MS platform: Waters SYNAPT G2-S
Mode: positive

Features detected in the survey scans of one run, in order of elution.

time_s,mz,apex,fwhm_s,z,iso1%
369,334.176,6.8e2,25,-,-
370,261.123,2.0e3,7,-,-
371,133.073,6.9e2,7,-,-
371,244.127,5.2e2,13,-,-
373,189.087,2.4e3,9,1,12
373,397.147,4.7e2,5,-,-
374,610.179,6.2e2,7,-,-
374,266.153,4.8e2,9,-,-
375,265.155,1.5e3,7,1,16
375,239.139,1.1e3,7,-,-
375,382.108,9.3e2,8,-,-
375,134.096,9.0e2,4,-,-
375,202.071,7.9e2,10,-,-
375,343.063,7.9e2,7,-,-
376,143.034,1.1e3,12,-,-
376,204.069,9.1e2,6,-,-
376,269.124,8.3e2,5,-,-
376,145.049,6.2e2,8,-,-
377,325.088,2.2e3,7,1,34
377,273.075,1.0e3,6,-,-
377,628.184,8.6e2,5,1,29
378,154.134,9.2e2,15,-,-
378,173.092,7.6e2,6,-,-
379,323.217,9.3e2,5,-,-
379,307.099,6.8e2,10,1,19
379,461.260,6.1e2,9,-,-
380,592.295,1.4e3,15,1,38
380,167.070,5.1e2,12,-,-
381,136.048,1.0e3,17,-,-
381,346.054,7.1e2,7,-,-
381,115.050,6.5e2,7,-,-
381,825.378,5.4e2,3,-,-
381,525.283,5.4e2,6,-,-
381,394.214,5.1e2,6,-,-
382,152.056,1.8e3,6,1,14
382,114.066,1.6e3,17,-,-
382,170.032,8.5e2,12,-,-
382,684.206,6.1e2,9,-,-
383,198.124,1.0e3,18,-,-
383,264.158,9.6e2,6,-,-
